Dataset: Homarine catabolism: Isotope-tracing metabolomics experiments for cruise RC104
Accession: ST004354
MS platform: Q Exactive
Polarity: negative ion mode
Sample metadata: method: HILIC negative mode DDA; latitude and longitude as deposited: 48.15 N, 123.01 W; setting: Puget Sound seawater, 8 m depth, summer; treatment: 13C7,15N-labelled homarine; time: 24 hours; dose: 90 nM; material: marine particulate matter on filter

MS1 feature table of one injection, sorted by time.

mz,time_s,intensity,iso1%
141.055,145,2.3e4,-
177.019,145,2.3e4,-
381.192,145,2.2e4,-
179.071,145,2.0e4,-
173.082,145,1.8e4,-
127.039,145,1.7e4,-
71.013,145,1.6e4,-
141.018,145,1.4e4,-
181.050,145,1.2e4,-
61.115,146,8.4e4,-
265.129,146,7.4e4,-
121.051,146,5.2e4,-
108.019,146,1.9e4,-
178.026,148,5.1e4,-
357.062,148,4.2e4,-
131.035,148,4.2e4,-
159.067,148,3.0e4,-
198.078,148,1.6e4,-
146.035,148,1.5e4,-
145.051,149,9.3e4,-
90.970,149,8.7e4,-
120.056,149,8.5e4,-
105.045,149,7.3e4,-
130.040,149,6.2e4,-
148.051,149,5.7e4,-
209.045,149,5.0e4,-
118.040,149,4.6e4,-
150.066,149,4.4e4,-
110.035,149,4.4e4,-
133.051,149,4.2e4,-
171.067,149,4.1e4,-
107.024,149,3.5e4,-
96.055,149,2.9e4,-
157.051,149,2.8e4,-
61.017,149,2.5e4,-
144.056,149,2.3e4,-
149.046,149,1.8e4,-
113.034,149,1.5e4,-
112.039,149,1.4e4,-
119.024,149,1.3e4,-
228.931,150,1.1e5,-
143.915,150,2.8e4,-
222.914,150,2.3e4,-
146.071,150,2.2e4,-
194.905,150,2.0e4,-
172.062,150,1.9e4,-
95.984,150,1.8e4,-
90.932,151,2.2e4,-
156.942,153,3.4e4,-
118.941,153,1.2e4,-
92.024,154,1.0e5,-
136.051,154,6.8e4,-
123.055,154,6.4e4,-
134.035,154,6.3e4,-
65.013,154,5.4e4,-
138.066,154,4.3e4,-
122.035,154,4.1e4,-
68.013,154,4.0e4,-
150.066,154,4.0e4,-
95.024,154,3.9e4,-
147.067,154,3.7e4,-
157.051,154,3.6e4,-
334.896,154,2.6e4,-
137.035,154,2.5e4,-
93.008,154,2.4e4,-
175.062,154,2.4e4,-
177.077,154,2.4e4,-
90.009,154,2.2e4,-
134.071,154,2.1e4,-
127.050,154,1.4e4,-
262.907,154,1.4e4,-
74.023,154,1.3e4,-
89.013,154,1.3e4,-
61.986,155,3.6e4,-
244.906,155,3.6e4,-
94.992,155,1.3e4,-
61.115,157,7.8e4,-
400.868,157,1.5e4,-
350.870,157,1.2e4,-
123.019,158,1.5e4,-
98.955,159,8.0e4,-
294.903,159,4.1e4,-
156.995,159,1.6e4,-
134.865,159,1.4e4,-
160.953,159,1.4e4,-
202.073,159,1.4e4,-
268.924,159,1.3e4,-
132.867,161,3.6e4,-
139.917,161,1.3e4,-
117.018,162,1.3e4,-
131.035,163,4.6e4,-
124.050,163,3.9e4,-
163.062,163,3.8e4,-
171.067,163,3.7e4,-
157.051,163,3.3e4,-
147.067,163,3.0e4,-
186.078,163,2.7e4,-
121.040,163,2.0e4,-
156.056,163,1.6e4,-
133.040,163,1.4e4,-
145.051,165,8.3e4,-
94.029,165,2.5e4,-
198.954,165,1.8e4,-
94.913,165,1.2e4,-
178.933,166,1.8e4,-
113.023,166,1.7e4,-
109.009,168,9.9e4,-
61.036,168,3.2e4,-
189.017,168,2.1e4,-
61.013,168,1.4e4,-
310.878,169,2.3e4,-
61.003,169,1.5e4,-
273.917,170,1.9e4,-
82.029,171,7.4e4,-
111.055,171,4.2e4,-
95.024,171,2.9e4,-
108.055,171,2.4e4,-
61.020,171,1.3e4,-
167.952,171,1.3e4,-
107.043,173,5.3e4,-
211.279,173,4.8e4,-
157.051,173,3.5e4,-
76.987,173,1.7e4,-
145.970,173,1.6e4,-
211.067,173,1.4e4,-
61.115,174,8.9e4,-
125.034,174,4.6e4,-
98.933,174,1.5e4,-
94.037,174,1.5e4,-
154.998,177,1.7e4,-
160.953,177,1.2e4,-
88.039,178,6.2e4,-
149.060,178,1.3e4,-
248.973,181,2.1e4,-
157.051,181,2.0e4,-
198.954,181,1.2e4,-
61.115,183,8.1e4,-
211.280,183,3.9e4,-
152.985,186,5.3e4,-
65.997,186,1.8e4,-
121.028,187,8.4e4,-
61.008,187,1.4e4,-
61.016,190,2.9e4,-
127.003,190,2.6e4,-
355.187,190,1.5e4,-
101.023,190,1.5e4,-
157.011,190,1.2e4,-
141.000,191,7.3e4,-
105.988,191,1.2e4,-
124.990,193,3.5e4,-
250.036,193,1.9e4,-
245.066,193,1.5e4,-
61.004,194,1.3e4,-
117.055,195,1.9e4,-
61.036,197,3.7e4,-
145.051,197,3.3e4,-
156.995,197,1.4e4,-
212.362,197,1.3e4,-
182.012,198,4.6e4,-
182.931,198,1.6e4,-
212.122,199,2.0e4,-
212.026,199,1.9e4,-
211.067,199,1.3e4,-
61.017,201,3.5e4,-
236.124,201,2.0e4,-
265.157,201,1.4e4,-
61.005,201,1.3e4,-
98.933,201,1.2e4,-
212.132,202,4.3e4,-
265.129,202,3.6e4,-
212.018,203,4.3e4,-
61.036,203,2.1e4,-
141.000,205,8.3e4,12
212.025,205,1.8e4,-
145.051,206,7.4e4,-
150.066,206,4.2e4,-
171.067,206,2.5e4,-
124.000,206,1.4e4,-
92.024,207,6.0e4,-
120.056,207,5.8e4,-
105.045,207,5.3e4,-
118.040,207,4.8e4,-
134.035,207,4.5e4,-
136.051,207,4.4e4,-
148.051,207,3.8e4,-
133.051,207,3.7e4,-
122.035,207,3.5e4,-
131.035,207,3.4e4,-
121.051,207,3.3e4,-
186.078,207,3.1e4,-
96.055,207,3.1e4,-
147.067,207,2.8e4,-
162.066,207,2.5e4,-
146.071,207,2.0e4,-
108.056,207,1.7e4,-
294.179,209,1.8e4,-
61.115,210,9.0e4,-
61.016,210,2.5e4,-
65.997,210,1.7e4,-
103.919,210,1.3e4,-
109.076,210,1.3e4,-
265.157,211,1.4e4,-
74.023,211,1.3e4,-
141.055,211,1.3e4,-
196.910,213,6.2e4,-
126.904,213,2.2e4,-
133.991,214,3.1e4,-
121.028,215,4.9e4,-
212.123,215,2.1e4,-
88.003,218,1.3e4,-
121.028,219,3.8e4,-
133.944,219,1.6e4,-
334.896,221,1.8e4,-
123.019,221,1.2e4,-
128.034,222,1.2e4,-
211.279,223,4.9e4,-
145.970,223,1.6e4,-
184.007,223,1.5e4,-
207.102,223,1.4e4,-
474.286,223,1.4e4,-
212.874,225,4.8e4,-
113.034,226,1.3e4,-
103.998,227,6.1e4,-
157.011,227,1.4e4,-
61.115,228,9.1e4,-
212.018,228,3.8e4,-
211.067,230,1.3e4,-
212.132,231,3.9e4,-
117.091,231,1.2e4,-
92.024,232,8.8e4,-
90.970,232,5.8e4,-
121.051,232,5.3e4,-
136.051,232,5.1e4,-
99.019,232,4.9e4,-
120.056,232,4.9e4,-
105.045,232,4.8e4,-
133.051,232,4.6e4,-
110.035,232,4.3e4,-
134.035,232,4.1e4,-
131.035,232,3.9e4,-
122.035,232,3.8e4,-
163.062,232,3.7e4,-
186.078,232,2.8e4,-
108.055,232,2.7e4,-
162.066,232,2.7e4,-
177.077,232,2.3e4,-
108.019,232,2.2e4,-
157.051,232,2.0e4,-
143.034,232,2.0e4,-
74.023,232,1.4e4,-
136.990,234,4.2e4,-
212.017,234,4.0e4,-
61.026,234,1.7e4,-
134.046,235,1.6e4,-
145.970,235,1.3e4,-
145.051,236,5.5e4,-
159.067,236,2.5e4,-
212.026,236,2.0e4,-
175.062,236,1.9e4,-
178.815,236,1.4e4,-
145.013,236,1.2e4,-
61.017,238,2.4e4,-
99.007,239,1.6e4,-
188.092,239,1.6e4,-
289.093,239,1.4e4,-
198.954,239,1.3e4,-
233.066,240,5.3e4,-
80.916,240,3.6e4,-
150.921,240,1.9e4,-
61.115,241,9.0e4,-
137.035,241,5.4e4,-
173.045,241,2.5e4,-
148.923,241,2.1e4,-
111.019,244,2.3e4,-
258.921,244,1.5e4,-
294.179,244,1.4e4,-
215.099,244,1.3e4,-
212.055,245,9.8e4,-
166.957,245,5.0e4,-
236.125,245,2.1e4,-
157.015,246,7.3e4,-
61.014,246,1.7e4,-
61.004,246,1.5e4,-
109.028,248,2.0e4,-
312.011,248,1.9e4,-
61.026,248,1.7e4,-
178.933,248,1.3e4,-
61.001,249,9.0e4,-
153.018,249,5.9e4,-
61.017,249,2.1e4,-
141.000,251,7.9e4,-
93.045,251,1.9e4,-
117.054,251,1.4e4,-
167.952,251,1.4e4,-
171.029,253,6.7e4,-
61.021,253,1.5e4,-
96.976,254,7.1e4,-
145.051,254,5.8e4,-
133.051,254,2.9e4,-
157.051,254,1.7e4,-
101.034,256,1.7e4,-
158.955,257,1.5e4,-
265.157,257,1.3e4,-
178.026,258,1.4e4,-
134.864,260,3.0e4,-
143.070,260,3.0e4,-
127.896,260,1.6e4,-
92.024,261,4.4e4,-
122.024,261,2.7e4,-
61.001,262,1.1e5,-
212.037,262,1.6e4,-
94.037,263,1.4e4,-
167.931,264,3.2e4,-
61.036,264,1.9e4,-
160.972,266,1.9e4,-
97.028,267,1.7e4,-
171.067,269,2.2e4,-
244.039,269,1.6e4,-
172.957,270,5.6e4,-
194.939,270,1.8e4,-
115.006,270,1.4e4,-
154.946,271,2.0e4,-
61.014,272,1.3e4,-
134.865,275,2.1e4,-
159.029,275,1.7e4,-
141.000,276,8.3e4,-
61.115,276,8.0e4,-
211.279,276,4.0e4,-
155.001,278,5.5e4,-
122.035,278,1.9e4,-
163.062,278,1.9e4,-
103.039,278,1.7e4,-
110.974,279,7.3e4,-
132.056,279,6.8e4,-
145.051,279,4.3e4,-
120.055,279,3.5e4,-
148.051,279,2.3e4,-
131.035,279,2.3e4,-
357.061,279,1.7e4,-
157.086,279,1.3e4,-
85.998,282,1.5e4,-
132.019,282,1.3e4,-
61.026,283,1.8e4,-
212.123,283,1.7e4,-
61.017,284,2.1e4,-
87.007,285,6.9e4,-
212.019,285,3.7e4,-
133.944,285,1.4e4,-
61.036,285,1.3e4,-
215.099,286,1.8e4,-
124.000,286,1.7e4,-
61.004,288,1.3e4,-
168.059,289,1.3e4,-
115.039,292,7.5e4,-
157.015,293,8.1e4,-
302.025,293,5.1e4,-
207.087,293,1.7e4,-
136.862,293,1.6e4,-
141.000,294,8.4e4,-
98.948,294,7.8e4,-
61.036,294,4.3e4,-
152.038,294,2.3e4,-
250.036,294,2.1e4,-
133.051,296,2.2e4,-
178.933,296,1.7e4,-
211.279,297,6.3e4,-
212.017,297,5.6e4,-
61.014,297,2.2e4,-
114.901,297,1.9e4,-
139.003,297,1.8e4,-
188.092,297,1.5e4,-
176.817,297,1.5e4,-
61.016,298,4.2e4,-
283.631,298,2.5e4,-
123.055,300,6.1e4,-
212.131,300,5.0e4,-
212.362,300,1.3e4,-
144.056,301,2.5e4,-
312.011,301,1.3e4,-
61.016,302,4.4e4,-
118.040,302,3.3e4,-
236.124,302,1.5e4,-
310.877,302,1.4e4,-
94.029,302,1.2e4,-
92.024,304,6.6e4,-
150.066,304,3.6e4,-
133.051,304,3.5e4,-
146.071,304,2.1e4,-
156.942,304,1.8e4,-
211.067,304,1.7e4,-
135.035,304,1.3e4,-
211.279,305,5.0e4,-
148.051,305,4.3e4,-
95.024,305,2.9e4,-
157.086,305,1.9e4,-
334.896,305,1.4e4,-
222.914,305,1.4e4,-
101.023,305,1.3e4,-
145.051,306,9.7e4,-
120.056,306,6.4e4,-
